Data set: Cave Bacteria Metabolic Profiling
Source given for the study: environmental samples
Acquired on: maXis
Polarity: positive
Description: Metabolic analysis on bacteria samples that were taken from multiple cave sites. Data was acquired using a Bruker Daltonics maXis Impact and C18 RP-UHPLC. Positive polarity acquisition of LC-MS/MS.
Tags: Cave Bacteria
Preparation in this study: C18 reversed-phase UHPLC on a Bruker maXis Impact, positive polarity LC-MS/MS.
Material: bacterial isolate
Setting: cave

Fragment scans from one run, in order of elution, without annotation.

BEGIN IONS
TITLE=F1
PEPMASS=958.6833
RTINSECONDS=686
795.545 51
737.496 44
679.459 66
621.414 73
563.376 62
447.292 74
233.174 100
157.108 38
117.091 72
99.081 48
END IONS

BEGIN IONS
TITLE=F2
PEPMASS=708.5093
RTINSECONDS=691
664.456 46
663.451 86
609.395 10
608.393 51
607.388 100
552.330 39
551.328 86
496.269 29
495.265 76
439.204 16
END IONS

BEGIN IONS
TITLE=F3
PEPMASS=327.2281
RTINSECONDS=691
327.226 100
245.888 20
235.896 21
233.901 33
220.872 26
217.887 35
215.889 19
192.871 21
126.968 26
115.963 23
END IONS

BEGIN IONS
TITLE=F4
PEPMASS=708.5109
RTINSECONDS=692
664.456 38
663.452 75
608.393 35
607.389 91
553.334 11
552.331 36
551.328 100
496.266 23
495.266 81
439.205 18
END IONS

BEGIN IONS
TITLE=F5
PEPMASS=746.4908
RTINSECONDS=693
664.455 31
663.453 55
608.392 39
607.390 100
552.329 42
551.327 83
496.268 23
495.266 73
439.204 14
84.047 14
END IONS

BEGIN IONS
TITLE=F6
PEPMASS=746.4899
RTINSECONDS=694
664.457 41
663.453 69
609.394 11
608.392 38
607.390 100
552.330 39
551.327 98
496.268 28
495.265 77
439.204 16
END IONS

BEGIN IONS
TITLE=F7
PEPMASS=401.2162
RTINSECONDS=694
354.676 29
354.171 24
353.679 48
353.180 48
352.677 100
264.097 23
250.064 22
248.077 41
191.140 23
147.120 22
END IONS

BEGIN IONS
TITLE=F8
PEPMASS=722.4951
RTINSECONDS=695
686.438 5
685.435 100
664.456 8
663.452 21
608.392 12
607.390 29
552.330 10
551.328 25
496.267 10
495.264 26
END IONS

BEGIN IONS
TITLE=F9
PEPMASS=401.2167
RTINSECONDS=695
354.179 35
353.176 34
352.680 100
274.097 28
271.106 32
264.105 43
246.090 30
191.142 28
173.132 32
115.962 31
END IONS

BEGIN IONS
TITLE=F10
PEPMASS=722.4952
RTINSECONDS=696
686.436 8
685.434 100
664.456 8
663.454 16
608.391 8
607.389 19
552.331 7
551.328 23
496.269 10
495.265 17
END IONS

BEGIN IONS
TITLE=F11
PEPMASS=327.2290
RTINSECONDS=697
327.231 100
243.885 25
235.896 17
233.899 22
220.869 17
217.885 20
215.889 17
194.870 17
192.875 22
115.964 20
END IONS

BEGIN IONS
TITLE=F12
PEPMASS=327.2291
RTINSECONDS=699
327.228 100
325.212 12
243.886 17
220.869 16
217.888 13
215.890 17
210.881 15
118.964 12
117.958 15
116.971 14
END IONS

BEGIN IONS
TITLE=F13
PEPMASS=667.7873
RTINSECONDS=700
667.784 100
564.375 12
554.370 14
467.300 12
447.299 15
438.287 21
409.273 13
389.254 12
331.207 12
117.091 17
END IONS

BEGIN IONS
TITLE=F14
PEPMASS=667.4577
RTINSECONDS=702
667.453 100
505.341 11
496.257 13
447.287 16
438.782 13
438.290 19
409.764 10
409.260 10
389.257 11
99.081 10
END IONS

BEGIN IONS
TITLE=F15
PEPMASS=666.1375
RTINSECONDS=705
621.422 73
505.333 51
496.334 56
467.297 47
447.293 86
438.289 100
409.266 83
389.250 50
380.236 73
117.093 57
END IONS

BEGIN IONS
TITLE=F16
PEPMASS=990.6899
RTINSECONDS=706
990.687 100
987.224 13
853.615 16
795.534 14
681.471 11
447.291 21
429.281 15
207.198 13
157.124 15
117.092 20
END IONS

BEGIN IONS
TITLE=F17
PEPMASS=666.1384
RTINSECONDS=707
663.585 64
563.373 58
525.348 70
505.332 100
496.828 52
467.815 64
467.307 61
447.297 59
439.284 71
438.290 53
END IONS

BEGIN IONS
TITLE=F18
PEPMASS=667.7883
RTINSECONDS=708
667.786 100
661.457 7
505.335 7
496.329 10
467.305 7
447.288 9
438.288 7
409.266 9
380.755 7
380.248 7
END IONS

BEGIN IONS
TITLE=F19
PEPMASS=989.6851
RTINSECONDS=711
989.681 100
969.667 6
854.616 6
795.537 10
738.497 6
505.331 6
273.186 6
215.149 7
157.128 7
117.091 7
END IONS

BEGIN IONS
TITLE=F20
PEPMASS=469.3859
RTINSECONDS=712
469.384 100
341.181 7
265.127 8
246.999 7
202.029 8
201.020 11
199.029 8
185.013 10
170.996 9
154.993 7
END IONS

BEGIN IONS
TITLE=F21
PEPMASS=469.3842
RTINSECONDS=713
469.386 100
339.170 11
221.035 10
205.012 10
203.026 11
199.033 10
198.998 8
186.995 8
179.033 10
170.991 8
END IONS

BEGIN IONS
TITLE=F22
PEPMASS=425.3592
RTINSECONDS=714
425.357 100
359.210 17
201.017 16
185.012 24
183.054 16
174.991 17
172.991 21
170.996 20
158.996 31
127.997 16
END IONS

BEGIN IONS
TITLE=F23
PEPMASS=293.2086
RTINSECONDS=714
291.267 19
291.234 10
229.955 18
211.950 11
144.940 11
133.936 9
119.956 16
117.961 46
115.964 100
101.069 10
END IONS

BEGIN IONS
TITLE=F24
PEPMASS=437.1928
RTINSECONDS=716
437.193 100
435.317 11
331.166 12
297.279 11
235.243 14
179.006 14
171.033 12
160.966 10
143.000 11
116.976 14
END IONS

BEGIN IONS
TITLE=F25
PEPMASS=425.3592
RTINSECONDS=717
425.359 100
339.170 20
215.036 21
199.024 23
190.998 32
187.020 20
185.011 26
173.013 38
156.977 24
153.022 27
END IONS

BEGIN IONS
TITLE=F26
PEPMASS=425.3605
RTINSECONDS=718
425.358 100
337.162 27
189.007 30
185.012 32
184.985 41
183.034 20
174.993 24
173.009 22
170.996 29
116.987 32
END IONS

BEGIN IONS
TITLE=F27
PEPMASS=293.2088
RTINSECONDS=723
229.958 22
213.943 17
211.947 22
200.247 13
135.969 14
133.973 14
128.963 13
117.959 57
116.972 18
115.965 100
END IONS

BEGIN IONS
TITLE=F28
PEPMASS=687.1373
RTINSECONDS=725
687.132 100
685.434 44
679.440 12
447.295 19
429.275 20
429.082 14
409.275 28
380.240 14
359.024 16
351.241 17
END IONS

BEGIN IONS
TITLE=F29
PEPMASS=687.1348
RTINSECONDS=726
687.133 100
685.442 34
621.533 19
554.380 19
467.297 22
438.283 18
351.725 19
322.207 18
225.044 16
186.128 18
END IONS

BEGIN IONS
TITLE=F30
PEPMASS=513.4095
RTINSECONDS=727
513.412 100
349.207 9
328.233 9
303.259 9
284.289 9
256.256 12
249.191 9
167.143 9
111.042 10
109.104 10
END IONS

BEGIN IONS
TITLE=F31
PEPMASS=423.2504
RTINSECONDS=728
341.203 57
213.040 71
189.010 51
187.013 54
185.010 74
184.980 72
174.991 100
173.013 51
170.997 76
158.993 95
END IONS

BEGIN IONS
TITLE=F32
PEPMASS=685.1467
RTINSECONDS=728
621.423 53
563.372 72
505.327 58
467.301 46
447.293 89
438.287 66
409.773 76
409.270 79
389.250 100
380.248 52
END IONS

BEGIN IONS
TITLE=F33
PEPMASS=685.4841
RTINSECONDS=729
679.458 76
505.344 40
467.303 47
447.289 100
438.283 41
409.264 47
389.253 42
313.202 56
233.181 36
175.134 36
END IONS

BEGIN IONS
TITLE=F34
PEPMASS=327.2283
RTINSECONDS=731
327.229 100
325.215 11
261.898 15
243.884 14
233.901 20
220.867 10
217.886 9
215.890 18
192.872 13
133.974 10
END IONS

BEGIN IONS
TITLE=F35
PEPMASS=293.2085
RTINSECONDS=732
236.847 12
231.950 13
229.961 13
220.834 12
211.948 27
180.972 13
143.050 13
133.979 16
117.960 100
115.965 91
END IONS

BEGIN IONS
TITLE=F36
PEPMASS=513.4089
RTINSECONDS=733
513.409 100
424.818 9
370.115 9
359.214 8
283.261 23
273.793 8
257.270 9
256.266 22
181.954 8
149.027 12
END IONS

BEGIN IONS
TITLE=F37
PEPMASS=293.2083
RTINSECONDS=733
291.227 15
229.956 21
211.948 15
163.113 12
135.975 13
133.975 16
127.956 18
125.960 12
117.960 63
115.965 100
END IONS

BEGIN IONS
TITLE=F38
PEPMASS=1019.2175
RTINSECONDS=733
1019.209 100
912.638 10
855.570 12
853.560 12
796.546 12
795.539 19
735.471 13
563.372 12
389.250 11
175.143 10
END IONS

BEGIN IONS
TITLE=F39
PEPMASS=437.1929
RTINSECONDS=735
437.189 100
358.123 14
267.112 14
255.085 16
239.057 13
227.078 13
213.018 14
203.024 15
149.023 13
131.001 13
END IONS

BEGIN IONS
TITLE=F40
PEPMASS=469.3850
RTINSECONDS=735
469.385 100
323.990 10
283.120 11
195.065 12
189.009 9
185.011 9
179.033 8
156.980 9
155.043 9
152.990 8
END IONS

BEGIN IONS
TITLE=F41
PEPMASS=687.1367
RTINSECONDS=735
687.136 100
685.438 19
679.453 9
496.339 13
467.313 9
409.263 10
380.244 9
331.212 14
313.199 9
157.101 11
END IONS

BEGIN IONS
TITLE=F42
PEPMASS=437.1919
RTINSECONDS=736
437.191 100
319.299 13
267.116 24
201.069 14
183.152 15
173.011 18
171.029 18
158.998 16
95.088 16
81.067 18
END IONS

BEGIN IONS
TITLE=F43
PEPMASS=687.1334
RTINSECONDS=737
687.135 100
685.440 9
679.462 11
505.330 13
496.835 10
467.306 12
447.292 14
438.799 7
409.271 16
313.198 7
END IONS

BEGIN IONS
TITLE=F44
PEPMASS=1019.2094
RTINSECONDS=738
1019.208 100
969.685 14
795.539 14
737.506 11
621.418 22
389.257 11
273.186 11
244.167 16
186.129 21
115.074 15
END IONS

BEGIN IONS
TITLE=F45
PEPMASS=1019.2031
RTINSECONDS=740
1019.204 100
1016.716 8
853.563 9
795.524 14
621.416 8
445.260 8
389.249 8
233.179 12
206.140 9
157.106 8
END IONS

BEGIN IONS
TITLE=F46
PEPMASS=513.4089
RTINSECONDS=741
513.412 100
408.793 15
300.972 11
284.271 20
283.261 14
256.260 13
217.049 10
175.018 12
173.135 11
109.107 12
END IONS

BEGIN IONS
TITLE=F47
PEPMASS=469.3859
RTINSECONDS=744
469.385 100
466.534 9
344.161 9
339.175 10
229.035 8
187.005 10
185.014 10
176.986 9
145.020 9
100.974 9
END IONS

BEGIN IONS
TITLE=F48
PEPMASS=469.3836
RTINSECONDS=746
469.383 100
383.138 13
337.150 14
320.963 13
307.079 12
241.053 12
199.018 19
181.051 12
167.046 13
157.012 18
END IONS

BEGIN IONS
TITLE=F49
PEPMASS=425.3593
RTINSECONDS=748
425.358 100
205.015 24
200.996 17
199.027 16
195.064 16
185.012 34
181.055 20
176.982 18
174.990 17
170.994 17
END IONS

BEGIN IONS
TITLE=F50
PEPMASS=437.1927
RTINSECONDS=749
437.193 100
435.223 12
381.245 12
373.200 11
230.110 11
189.000 11
185.008 19
171.002 13
158.996 11
154.986 11
END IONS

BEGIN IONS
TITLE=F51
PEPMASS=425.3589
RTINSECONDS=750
425.356 100
209.093 16
201.014 16
199.026 28
185.012 22
184.983 18
170.996 30
129.999 17
117.072 14
116.971 16
END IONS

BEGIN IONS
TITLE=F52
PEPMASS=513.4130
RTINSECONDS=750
513.416 100
510.506 9
343.223 13
303.152 9
283.259 11
256.263 20
228.234 8
219.133 8
129.056 10
116.104 10
END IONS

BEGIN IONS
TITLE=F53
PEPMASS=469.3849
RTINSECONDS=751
469.385 100
375.180 10
369.179 10
325.204 10
273.767 23
227.105 10
189.009 17
187.006 11
162.008 10
151.018 10
END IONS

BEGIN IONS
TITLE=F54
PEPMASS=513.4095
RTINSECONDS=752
513.411 100
397.781 16
351.242 16
347.201 16
343.230 20
328.234 21
299.204 13
283.264 18
196.100 14
177.113 13
END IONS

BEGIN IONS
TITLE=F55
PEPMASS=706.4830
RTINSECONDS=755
706.482 100
679.436 15
607.393 10
563.386 13
525.353 13
467.316 19
437.294 10
389.243 17
215.144 14
186.123 14
END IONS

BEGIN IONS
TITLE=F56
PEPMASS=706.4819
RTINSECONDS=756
706.483 100
679.447 11
621.423 14
607.415 12
583.383 12
496.835 12
496.327 15
467.301 22
438.785 12
331.203 11
END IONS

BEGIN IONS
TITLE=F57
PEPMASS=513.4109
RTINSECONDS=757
513.410 100
412.213 10
344.220 10
283.258 28
282.291 11
256.266 16
237.159 10
209.059 11
131.012 11
107.966 12
END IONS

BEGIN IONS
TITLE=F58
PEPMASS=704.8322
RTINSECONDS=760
680.439 38
679.453 37
607.398 37
467.310 52
448.300 39
447.294 100
389.258 67
371.231 51
175.131 41
157.102 56
END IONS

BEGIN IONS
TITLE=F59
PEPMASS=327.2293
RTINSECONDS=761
327.230 100
243.882 15
233.902 20
222.869 18
220.870 11
217.889 29
215.892 16
210.884 11
192.876 12
115.966 12
END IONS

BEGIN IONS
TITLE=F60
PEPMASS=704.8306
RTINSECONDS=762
621.418 58
496.328 67
447.290 74
438.281 50
409.773 73
409.273 52
389.255 50
380.252 88
186.123 100
117.092 50
END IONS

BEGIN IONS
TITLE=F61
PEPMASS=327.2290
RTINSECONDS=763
327.229 100
325.214 16
243.886 13
238.879 12
235.897 14
233.897 11
228.892 12
215.887 23
210.883 15
194.870 12
END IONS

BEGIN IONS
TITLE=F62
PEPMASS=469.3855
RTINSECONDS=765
469.388 100
339.184 17
284.127 12
229.056 12
227.971 14
213.051 16
202.046 11
185.011 16
173.083 12
170.991 12
END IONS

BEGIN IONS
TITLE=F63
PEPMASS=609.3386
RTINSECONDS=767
609.336 100
606.683 20
569.365 17
473.162 19
427.194 17
323.246 16
277.135 16
273.159 16
233.151 16
208.964 18
END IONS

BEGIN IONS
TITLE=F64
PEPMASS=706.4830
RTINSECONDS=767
706.482 100
563.376 12
525.348 6
505.344 7
496.321 6
447.289 6
438.794 6
438.288 9
409.265 7
99.079 8
END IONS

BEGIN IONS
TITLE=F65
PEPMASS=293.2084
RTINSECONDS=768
278.105 11
229.958 17
215.908 13
180.146 11
148.096 14
146.901 11
135.975 12
117.959 100
116.976 14
115.965 77
END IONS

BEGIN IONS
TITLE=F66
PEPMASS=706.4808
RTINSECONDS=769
706.482 100
621.414 9
563.375 9
496.819 8
467.309 14
438.285 11
437.780 7
409.769 9
380.243 13
175.135 7
END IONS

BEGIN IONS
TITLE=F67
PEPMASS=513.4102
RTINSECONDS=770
513.413 100
359.191 12
333.025 10
283.266 23
256.259 10
255.271 9
159.011 9
131.000 9
86.867 8
83.085 9
END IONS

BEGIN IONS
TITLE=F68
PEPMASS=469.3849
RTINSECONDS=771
469.384 100
389.123 10
356.128 9
305.110 11
301.209 10
287.181 9
283.109 9
207.069 16
205.020 12
159.968 9
END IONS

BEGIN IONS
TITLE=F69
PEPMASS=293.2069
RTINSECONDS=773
291.268 10
229.956 18
211.940 15
138.130 12
121.955 11
119.956 17
117.959 50
116.971 17
115.964 100
97.065 9
END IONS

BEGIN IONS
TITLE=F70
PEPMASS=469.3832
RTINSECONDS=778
469.385 100
466.537 9
341.167 9
339.190 8
301.210 15
229.071 8
213.014 8
187.977 8
111.082 8
90.977 9
END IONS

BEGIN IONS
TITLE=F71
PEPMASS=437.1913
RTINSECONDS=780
437.193 100
304.114 10
268.073 12
267.108 10
229.092 12
203.021 10
189.123 9
189.006 23
160.995 10
137.094 10
END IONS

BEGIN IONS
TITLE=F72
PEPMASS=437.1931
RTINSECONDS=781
437.196 100
435.327 15
435.271 13
435.201 18
327.223 18
313.174 20
195.066 12
177.052 13
155.085 12
112.075 12
END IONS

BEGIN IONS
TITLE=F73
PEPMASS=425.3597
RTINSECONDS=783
425.359 100
359.220 17
213.048 18
211.116 15
199.021 15
189.011 21
185.010 24
173.009 19
172.990 17
158.991 20
END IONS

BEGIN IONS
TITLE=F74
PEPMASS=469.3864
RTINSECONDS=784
469.385 100
466.531 8
401.128 8
378.012 10
355.266 8
339.184 9
199.000 8
187.002 9
131.037 8
90.977 9
END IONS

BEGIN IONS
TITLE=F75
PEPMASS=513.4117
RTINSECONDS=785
513.413 100
468.422 7
429.284 8
379.203 8
299.190 9
283.263 16
257.273 12
196.919 8
194.046 11
88.075 8
END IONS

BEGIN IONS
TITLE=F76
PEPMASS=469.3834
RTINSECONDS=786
469.385 100
341.181 10
227.024 12
199.031 10
188.999 17
184.986 12
172.993 11
170.996 11
154.996 13
139.115 17
END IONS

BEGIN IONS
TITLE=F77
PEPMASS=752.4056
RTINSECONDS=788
726.146 5
713.382 7
712.385 31
711.380 80
710.382 56
709.685 5
709.379 100
373.229 6
345.200 6
343.218 7
END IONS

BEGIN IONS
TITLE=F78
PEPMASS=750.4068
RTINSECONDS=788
713.383 4
712.381 23
711.381 55
710.540 3
710.384 44
709.380 100
706.471 6
706.148 4
381.199 5
366.983 3
END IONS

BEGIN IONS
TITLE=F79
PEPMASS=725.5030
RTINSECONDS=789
725.493 65
687.457 24
686.445 27
685.428 100
447.294 39
433.230 23
417.143 27
408.263 25
167.128 23
157.103 25
END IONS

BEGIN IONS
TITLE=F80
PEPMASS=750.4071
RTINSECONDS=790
747.492 4
712.384 15
711.377 45
710.382 47
709.379 100
706.481 4
693.353 4
373.227 5
327.224 3
121.065 4
END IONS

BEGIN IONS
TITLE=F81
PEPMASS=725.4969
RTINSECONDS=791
725.491 100
686.441 28
685.442 22
525.351 21
496.328 19
447.287 15
438.291 18
371.746 16
331.205 14
327.222 22
END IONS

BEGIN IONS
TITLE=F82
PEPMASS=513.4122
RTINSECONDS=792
513.411 100
443.375 7
380.241 9
379.803 9
337.170 10
283.059 8
257.291 8
256.256 12
95.088 12
90.973 9
END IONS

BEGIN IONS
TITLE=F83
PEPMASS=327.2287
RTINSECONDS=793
327.228 100
325.208 16
245.882 10
230.862 12
220.867 13
215.889 15
210.883 9
192.876 11
115.965 10
109.107 11
END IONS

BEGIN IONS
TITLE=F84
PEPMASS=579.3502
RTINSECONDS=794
579.347 100
427.165 16
347.137 16
283.197 17
273.109 16
251.102 15
233.090 16
177.112 19
170.992 15
170.102 15
END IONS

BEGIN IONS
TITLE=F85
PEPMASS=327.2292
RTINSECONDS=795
327.228 100
325.210 24
261.893 16
253.901 21
243.884 19
235.894 31
233.903 20
230.870 16
217.886 21
215.889 27
END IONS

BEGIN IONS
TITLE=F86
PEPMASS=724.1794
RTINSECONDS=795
686.451 84
685.436 88
679.454 95
583.887 79
564.376 94
554.373 95
467.813 87
438.284 98
380.752 94
315.195 100
END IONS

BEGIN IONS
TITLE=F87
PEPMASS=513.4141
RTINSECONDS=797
513.414 100
496.505 10
383.251 9
336.816 10
311.017 9
284.264 12
283.290 9
256.259 13
147.012 9
97.104 12
END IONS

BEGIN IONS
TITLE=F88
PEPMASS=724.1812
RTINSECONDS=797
679.464 64
525.358 48
496.823 52
495.316 45
409.269 76
389.247 100
380.245 67
351.738 43
327.233 48
157.122 49
END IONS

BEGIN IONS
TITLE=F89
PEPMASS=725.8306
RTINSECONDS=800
725.831 100
685.438 16
621.422 10
563.371 8
554.867 10
467.809 8
409.267 9
389.253 9
380.240 17
371.247 10
END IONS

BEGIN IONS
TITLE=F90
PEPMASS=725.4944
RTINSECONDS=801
725.496 100
685.433 13
679.455 11
641.429 10
564.379 9
525.855 11
496.326 13
438.288 12
409.269 11
233.177 10
END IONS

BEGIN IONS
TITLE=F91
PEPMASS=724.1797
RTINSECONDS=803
685.437 100
679.462 98
563.372 61
505.344 62
467.814 67
467.304 63
409.259 86
371.242 60
215.146 63
117.089 63
END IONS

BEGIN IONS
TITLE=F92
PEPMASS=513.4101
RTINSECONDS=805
513.413 100
511.275 10
434.236 10
346.046 12
283.260 24
274.807 11
274.273 10
256.263 22
223.129 10
132.099 11
END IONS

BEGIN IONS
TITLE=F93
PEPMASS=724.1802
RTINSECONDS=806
685.438 53
679.455 53
496.823 48
467.305 83
447.295 66
438.277 46
389.255 100
387.234 59
380.250 86
371.241 51
END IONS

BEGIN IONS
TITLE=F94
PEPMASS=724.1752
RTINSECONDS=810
685.449 71
679.471 50
554.369 48
505.335 100
467.307 76
409.766 57
409.270 89
380.243 50
322.205 91
313.196 77
END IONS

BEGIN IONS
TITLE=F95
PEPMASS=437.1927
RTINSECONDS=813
437.193 100
435.318 14
369.294 10
323.164 10
321.138 10
311.143 9
201.171 10
193.103 10
170.989 9
115.965 9
END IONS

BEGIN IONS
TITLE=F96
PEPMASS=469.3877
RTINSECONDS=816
469.384 100
467.541 10
359.188 10
339.166 12
335.228 10
295.118 10
267.085 11
185.966 10
174.997 14
112.996 10
END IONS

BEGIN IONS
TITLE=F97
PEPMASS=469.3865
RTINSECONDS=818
469.386 100
467.238 15
466.532 11
401.117 7
381.121 8
359.203 8
301.202 7
216.040 7
170.993 7
154.991 8
END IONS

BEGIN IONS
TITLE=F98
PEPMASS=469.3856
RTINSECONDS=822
469.386 100
383.928 9
357.195 9
335.154 17
307.201 9
229.032 9
213.032 9
174.993 10
171.000 10
107.050 10
END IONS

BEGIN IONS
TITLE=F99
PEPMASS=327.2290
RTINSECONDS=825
327.231 100
325.215 15
263.890 9
243.888 21
238.881 21
233.900 10
230.867 20
228.896 14
220.872 13
210.885 11
END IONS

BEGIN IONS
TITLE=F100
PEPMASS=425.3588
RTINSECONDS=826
425.361 100
377.266 14
257.094 14
189.005 20
185.014 13
181.049 18
174.989 21
170.996 14
163.002 13
143.024 13
END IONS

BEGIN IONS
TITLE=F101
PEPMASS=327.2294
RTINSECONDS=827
327.229 100
325.212 19
222.862 16
217.885 16
216.888 14
215.890 16
210.884 17
192.872 14
117.962 14
116.970 14
END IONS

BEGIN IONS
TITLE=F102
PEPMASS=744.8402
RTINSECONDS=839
744.841 100
737.504 18
621.413 15
525.848 15
505.351 22
496.334 20
447.292 29
429.294 14
389.249 16
380.753 16
END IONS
